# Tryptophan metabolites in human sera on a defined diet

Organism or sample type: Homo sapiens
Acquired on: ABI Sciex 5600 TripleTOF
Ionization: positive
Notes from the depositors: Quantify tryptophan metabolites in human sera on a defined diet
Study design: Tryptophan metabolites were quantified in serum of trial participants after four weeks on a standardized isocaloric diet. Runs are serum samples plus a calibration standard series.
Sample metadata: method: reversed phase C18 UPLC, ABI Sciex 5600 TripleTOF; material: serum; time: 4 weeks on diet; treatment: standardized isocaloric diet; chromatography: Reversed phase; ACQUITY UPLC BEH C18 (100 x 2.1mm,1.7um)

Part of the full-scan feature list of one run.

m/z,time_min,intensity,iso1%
141.001,4.79,2.4e2,-
161.029,4.79,2.2e2,-
234.009,4.79,1.7e2,-
234.116,4.79,1.6e2,-
151.938,4.79,1.6e2,-
116.984,4.79,1.5e2,-
199.128,4.79,1.5e2,-
241.915,4.79,1.3e2,-
235.020,4.79,1.3e2,-
152.085,4.79,1.3e2,-
150.141,4.79,1.1e2,-
201.095,4.79,1.1e2,-
153.070,4.79,1.1e2,-
115.096,4.79,9.9e1,-
184.148,4.79,9.6e1,-
109.074,4.79,9.3e1,-
149.075,4.79,7.8e1,-
131.942,4.79,7.3e1,-
83.946,4.79,7.1e1,-
188.076,4.79,6.8e1,-
148.091,4.79,5.2e1,-
135.940,4.79,4.9e1,-
245.163,4.83,6.4e2,-
69.049,4.83,2.6e2,-
145.944,4.87,7.4e2,-
115.974,4.87,7.3e2,-
114.981,4.87,5.0e2,-
140.106,4.87,3.6e2,-
223.122,4.87,2.4e2,-
126.067,4.87,2.0e2,-
261.162,4.87,1.7e2,-
183.127,4.87,1.6e2,-
165.108,4.87,1.5e2,-
245.885,4.87,1.4e2,-
138.067,4.87,1.4e2,-
101.949,4.87,1.3e2,-
167.123,4.87,1.2e2,-
104.079,4.87,9.2e1,-
82.019,4.87,8.7e1,-
130.062,4.91,7.0e2,-
172.012,4.91,8.4e1,-
134.080,4.91,6.2e1,-
218.130,4.91,5.7e1,-
279.127,4.95,3.7e2,-
341.133,4.95,2.9e2,-
327.119,4.95,1.9e2,-
225.983,4.95,1.8e2,-
413.314,4.95,1.7e2,-
275.920,4.95,1.6e2,-
358.244,4.95,1.5e2,-
371.145,4.95,1.5e2,-
223.932,4.95,1.5e2,-
267.154,4.95,1.4e2,-
202.127,4.95,1.4e2,-
221.141,4.95,1.4e2,-
185.004,4.95,1.3e2,-
207.157,4.95,1.2e2,-
196.932,4.95,1.1e2,-
148.948,4.95,1.1e2,-
197.101,4.95,1.0e2,-
162.014,4.95,9.9e1,-
158.169,4.95,9.7e1,-
201.031,4.95,7.8e1,-
181.118,4.95,6.7e1,-
121.112,4.95,6.4e1,-
196.906,4.95,6.2e1,-
109.038,4.95,5.7e1,-
95.093,4.99,3.7e2,-
100.965,4.99,3.2e2,-
213.134,4.99,2.5e2,-
124.095,4.99,2.2e2,-
239.116,4.99,2.2e2,-
105.079,4.99,2.1e2,-
90.514,4.99,1.4e2,-
236.198,4.99,1.3e2,-
235.195,4.99,1.2e2,-
91.513,4.99,9.9e1,-
98.068,4.99,8.2e1,-
85.001,4.99,7.6e1,-
191.090,4.99,6.1e1,-
126.975,5.02,4.8e2,-
190.953,5.02,4.6e2,-
149.107,5.02,4.2e2,-
139.088,5.02,3.4e2,-
203.075,5.02,3.2e2,-
205.107,5.02,3.1e2,-
128.981,5.02,3.0e2,-
140.082,5.02,2.5e2,-
155.099,5.02,2.3e2,-
146.947,5.02,2.1e2,-
193.142,5.02,2.0e2,-
155.017,5.02,1.9e2,-
133.942,5.02,1.9e2,-
94.072,5.02,1.8e2,-
179.126,5.02,1.7e2,-
113.044,5.02,1.7e2,-
168.082,5.02,1.3e2,-
305.196,5.02,1.3e2,-
154.102,5.02,1.2e2,-
187.979,5.02,1.2e2,-
213.947,5.02,1.1e2,-
172.008,5.02,1.1e2,-
184.116,5.02,1.0e2,-
218.952,5.02,7.1e1,-
116.939,5.02,7.1e1,-
161.984,5.02,6.9e1,-
102.021,5.02,6.7e1,-
237.965,5.02,6.2e1,-
108.970,5.02,5.7e1,-
167.050,5.02,4.3e1,-
259.193,5.06,1.9e2,-
111.054,5.10,3.5e2,-
129.066,5.10,2.7e2,-
101.068,5.10,2.4e2,-
355.152,5.10,1.6e2,-
194.101,5.10,1.4e2,-
83.056,5.10,1.4e2,-
271.291,5.10,9.0e1,-
253.208,5.10,8.2e1,-
224.096,5.10,8.2e1,-
140.985,5.10,7.6e1,-
280.129,5.10,7.2e1,-
184.153,5.10,6.2e1,-
166.102,5.14,4.0e2,-
182.098,5.14,2.5e2,-
86.103,5.14,2.0e2,-
142.100,5.14,1.9e2,-
371.361,5.14,1.7e2,-
351.347,5.14,1.0e2,-
367.343,5.14,9.7e1,-
300.179,5.14,8.5e1,-
186.131,5.14,6.8e1,-
167.103,5.18,2.7e2,-
215.149,5.25,4.9e2,24
126.980,5.25,2.5e2,-
212.149,5.25,1.8e2,-
198.132,5.25,1.1e2,-
136.124,5.25,1.1e2,-
202.132,5.25,8.5e1,-
132.976,5.25,8.0e1,-
177.109,5.25,5.5e1,-
176.994,5.25,5.5e1,-
183.120,5.29,5.1e2,-
137.109,5.29,1.5e2,-
239.262,5.29,5.9e1,-
197.142,5.33,6.9e1,-
258.048,5.41,8.2e2,-
141.105,5.41,7.0e2,-
151.090,5.41,6.6e2,-
289.196,5.41,5.4e2,26
182.098,5.41,5.3e2,-
132.114,5.41,4.6e2,-
145.064,5.41,4.3e2,-
95.093,5.41,4.1e2,-
160.113,5.41,4.0e2,-
142.100,5.41,3.9e2,-
283.149,5.41,2.9e2,-
105.079,5.41,2.4e2,-
213.138,5.41,2.3e2,-
243.152,5.41,2.1e2,-
267.211,5.41,1.8e2,-
155.098,5.41,1.3e2,-
179.088,5.41,1.0e2,-
167.087,5.41,8.4e1,-
171.168,5.41,8.1e1,-
121.077,5.41,6.5e1,-
174.072,5.41,6.2e1,-
167.125,5.41,6.1e1,-
55.937,5.45,3.1e2,-
86.103,5.45,2.2e2,-
214.920,5.45,4.2e1,-
341.135,5.48,2.2e2,-
140.003,5.48,1.9e2,-
128.081,5.48,1.4e2,-
279.192,5.48,8.0e1,-
184.904,5.48,6.7e1,-
84.953,5.48,5.9e1,-
118.947,5.52,5.3e1,-
123.091,5.56,6.6e2,-
151.090,5.56,5.0e2,-
141.105,5.56,4.2e2,-
93.077,5.56,1.8e2,-
81.076,5.56,1.5e2,-
271.298,5.56,9.4e1,-
111.127,5.56,8.0e1,-
371.149,5.56,7.3e1,-
68.998,5.56,6.3e1,-
201.094,5.56,3.9e1,-
79.059,5.60,3.6e2,-
91.061,5.60,2.5e2,-
303.178,5.60,1.5e2,-
270.311,5.60,7.3e1,-
79.005,5.60,5.6e1,-
84.087,5.60,4.9e1,-
121.039,5.60,4.4e1,-
119.966,5.60,4.2e1,-
159.129,5.64,4.2e1,-
167.092,5.68,1.0e2,-
327.115,5.68,7.8e1,-
157.099,5.68,5.5e1,-
